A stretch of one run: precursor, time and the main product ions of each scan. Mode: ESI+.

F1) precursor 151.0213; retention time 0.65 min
[68.981,100]
[110.008,69]
[66.019,54]
[128.018,40]
[82.013,32]
[86.992,26]
[69.983,21]
[67.020,18]
[96.988,15]
[70.979,14]
[112.005,7]
[105.003,7]
[111.010,5]
[100.017,4]
[106.008,4]
[107.047,4]

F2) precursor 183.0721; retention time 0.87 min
[69.033,100]
[85.029,25]
[83.049,22]
[61.028,21]
[91.054,18]
[111.042,12]
[99.046,11]
[87.047,11]
[73.026,11]
[71.054,8]
[119.048,8]
[95.050,6]
[81.030,5]
[123.038,5]
[136.078,5]

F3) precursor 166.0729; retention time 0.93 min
[120.082,100]
[103.053,65]
[77.036,13]
[121.082,12]
[91.052,10]
[93.068,10]
[79.053,10]
[81.031,9]
[107.051,7]
[65.038,6]
[80.081,5]
[104.929,4]

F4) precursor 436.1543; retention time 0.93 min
[274.118,100]
[112.086,97]
[275.115,29]
[163.040,19]
[95.060,10]
[113.092,8]
[256.109,7]
[86.112,6]
[132.108,5]
[81.029,5]
[164.039,5]
[316.133,4]

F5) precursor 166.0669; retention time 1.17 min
[120.079,100]
[103.054,63]
[91.054,11]
[93.070,7]
[121.083,6]
[104.054,6]
[105.078,5]

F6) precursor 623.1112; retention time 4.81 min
[271.056,100]
[272.058,9]
[447.088,9]
[163.038,9]
[297.159,5]
[329.167,5]
[448.093,5]
[502.141,5]

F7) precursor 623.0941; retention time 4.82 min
[271.059,100]
[272.061,14]
[447.099,9]
[163.035,8]
[273.055,7]
[412.284,5]
[254.106,4]
[272.114,4]
[85.024,4]
[325.081,4]

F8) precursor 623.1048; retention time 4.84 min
[271.058,100]
[272.066,12]
[447.103,10]
[177.054,6]
[445.166,5]
[448.086,5]
[387.150,4]
[163.040,4]

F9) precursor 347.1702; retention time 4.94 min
[273.113,100]
[243.100,45]
[329.170,26]
[244.108,17]
[255.104,15]
[274.122,15]
[311.166,14]
[259.111,11]
[291.117,10]
[241.085,10]
[183.082,9]
[291.164,8]
[199.118,8]
[185.090,7]
[166.062,7]
[169.075,7]
[292.162,7]
[292.087,7]
[229.087,7]
[223.109,6]
[97.029,6]
[197.093,6]
[145.062,6]
[256.112,5]

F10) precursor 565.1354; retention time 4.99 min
[427.101,100]
[511.120,99]
[529.142,77]
[409.091,73]
[547.142,64]
[379.079,54]
[445.112,51]
[499.125,51]
[397.092,49]
[469.109,43]
[457.110,41]
[493.114,36]
[530.137,35]
[415.096,29]
[481.113,28]
[451.100,27]
[446.111,25]
[410.100,24]
[475.118,24]
[548.143,22]
[391.080,22]
[349.066,21]
[470.106,21]
[512.124,20]
[428.099,19]
[421.086,16]
[355.074,14]
[403.077,13]

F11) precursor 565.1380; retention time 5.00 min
[427.101,100]
[409.089,90]
[529.133,90]
[511.117,83]
[469.110,47]
[445.113,47]
[499.124,44]
[547.142,42]
[457.111,38]
[512.132,30]
[481.115,30]
[493.112,29]
[530.135,29]
[325.073,27]
[379.086,25]
[428.106,23]
[410.095,22]
[451.098,21]
[337.072,20]
[397.096,19]
[355.075,19]
[475.137,16]
[433.103,16]
[415.087,15]
[482.115,14]
[349.064,13]
[446.109,13]
[512.197,13]

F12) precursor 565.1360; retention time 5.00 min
[427.099,100]
[511.121,69]
[529.135,68]
[409.094,65]
[547.143,43]
[499.117,42]
[445.111,37]
[397.091,36]
[379.083,36]
[428.100,30]
[457.111,27]
[530.141,25]
[481.115,25]
[469.118,25]
[475.108,24]
[493.104,23]
[512.126,22]
[410.091,18]
[355.084,16]
[548.151,16]
[415.104,16]
[325.071,15]
[446.113,14]
[451.098,14]
[500.119,13]
[439.096,12]
[391.079,12]
[349.071,10]

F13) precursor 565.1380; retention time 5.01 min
[427.102,100]
[529.137,80]
[409.094,73]
[511.122,73]
[547.147,50]
[499.124,49]
[445.109,46]
[428.104,32]
[481.112,32]
[457.114,31]
[493.117,29]
[469.103,28]
[379.084,27]
[397.088,22]
[530.129,22]
[391.080,21]
[548.155,21]
[410.097,18]
[475.108,18]
[512.129,17]
[421.092,16]
[451.098,16]
[355.081,15]
[439.101,14]
[446.100,13]
[380.080,13]
[457.177,13]
[470.113,13]

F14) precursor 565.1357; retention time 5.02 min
[427.103,100]
[511.123,76]
[409.087,73]
[529.130,67]
[481.113,43]
[445.108,41]
[379.081,41]
[499.116,39]
[547.144,37]
[469.115,33]
[397.096,26]
[457.110,26]
[493.112,24]
[451.100,21]
[428.110,21]
[410.099,21]
[500.123,20]
[391.086,19]
[530.141,19]
[355.080,17]
[548.145,17]
[475.117,17]
[415.103,15]
[512.137,15]
[325.070,14]
[337.073,12]
[470.118,12]
[513.119,10]

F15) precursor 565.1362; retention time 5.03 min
[427.099,100]
[409.094,71]
[511.123,66]
[529.131,62]
[379.076,44]
[499.124,38]
[457.111,35]
[547.143,34]
[469.104,33]
[445.110,28]
[529.199,27]
[428.107,27]
[410.091,26]
[481.112,24]
[530.134,23]
[391.083,22]
[493.115,22]
[512.124,21]
[415.114,21]
[397.089,20]
[475.125,18]
[325.071,18]
[439.098,14]
[482.107,13]
[451.106,13]
[494.105,13]
[500.130,11]
[548.161,10]

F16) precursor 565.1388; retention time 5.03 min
[427.101,100]
[409.093,89]
[529.133,89]
[511.126,77]
[547.142,50]
[379.077,41]
[481.112,40]
[493.114,32]
[428.107,32]
[445.108,32]
[499.126,32]
[457.107,30]
[469.125,25]
[530.133,25]
[325.073,25]
[397.092,22]
[475.138,19]
[548.142,18]
[410.103,18]
[512.128,18]
[391.084,17]
[500.128,15]
[379.140,13]
[470.112,12]
[494.119,12]
[451.106,12]
[392.085,11]
[482.112,10]

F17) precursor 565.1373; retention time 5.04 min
[409.092,100]
[427.106,93]
[529.136,71]
[511.121,71]
[547.139,52]
[499.124,37]
[445.114,36]
[469.106,35]
[512.130,29]
[428.107,28]
[481.112,28]
[410.098,27]
[379.084,26]
[475.121,22]
[397.097,21]
[391.084,21]
[457.103,21]
[530.133,21]
[493.113,19]
[325.083,18]
[500.129,16]
[548.145,16]
[355.083,12]
[439.117,11]
[433.105,10]
[531.136,10]
[337.072,9]
[415.091,9]

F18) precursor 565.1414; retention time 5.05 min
[427.104,100]
[409.090,82]
[511.123,72]
[529.139,61]
[499.122,40]
[547.146,35]
[379.075,29]
[530.132,27]
[391.074,26]
[457.109,23]
[512.120,22]
[481.118,22]
[428.102,21]
[325.067,20]
[445.111,20]
[410.098,19]
[548.153,17]
[565.149,17]
[469.113,17]
[493.109,17]
[337.068,14]
[392.086,14]
[500.121,13]
[397.103,13]
[415.104,12]
[475.124,11]
[476.084,9]
[482.109,8]

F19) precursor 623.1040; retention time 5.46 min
[271.063,100]
[272.085,18]
[447.092,16]
[163.038,13]
[271.156,7]
[244.808,6]
[325.094,6]
[147.077,5]

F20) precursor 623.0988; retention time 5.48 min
[271.061,100]
[272.065,16]
[447.089,8]
[163.048,8]
[271.144,4]
[141.005,4]
[448.089,3]

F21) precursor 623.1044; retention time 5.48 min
[271.060,100]
[272.063,18]
[447.091,10]
[163.037,7]
[85.034,5]
[448.094,4]
[452.184,4]
[462.525,4]

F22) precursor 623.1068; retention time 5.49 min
[271.062,100]
[272.069,14]
[447.090,8]
[447.161,6]
[317.064,5]
[163.038,4]
[85.031,4]
[325.090,3]

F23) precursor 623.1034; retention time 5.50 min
[271.061,100]
[272.063,22]
[447.087,5]
[163.043,4]
[271.191,4]
[317.054,3]

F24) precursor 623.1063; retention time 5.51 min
[271.060,100]
[272.062,20]
[447.097,16]
[448.108,5]
[271.163,4]
[163.054,4]
[273.057,3]

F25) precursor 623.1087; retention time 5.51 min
[271.060,100]
[272.063,18]
[447.090,9]
[163.037,5]
[448.097,3]

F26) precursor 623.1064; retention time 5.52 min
[271.060,100]
[272.065,19]
[447.091,7]
[448.092,5]

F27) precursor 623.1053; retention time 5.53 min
[271.060,100]
[272.065,12]
[447.085,8]
[448.106,4]
[163.036,3]

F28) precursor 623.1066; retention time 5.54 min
[271.059,100]
[272.066,18]
[447.093,12]

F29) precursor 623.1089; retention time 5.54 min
[271.060,100]
[272.067,14]
[447.095,11]
[448.091,5]
[159.032,3]

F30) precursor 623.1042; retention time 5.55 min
[271.060,100]
[272.064,19]
[447.092,8]

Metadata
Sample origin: Eremophila scoparia
MS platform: micrOTOF-Q II
Preparation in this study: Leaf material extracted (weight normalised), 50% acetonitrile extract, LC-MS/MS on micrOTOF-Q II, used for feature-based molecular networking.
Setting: eremean
Phylogenetic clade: h14
Material: leaf extract
Dataset: Plant tribe Myoporeae: 291 species and subspecies
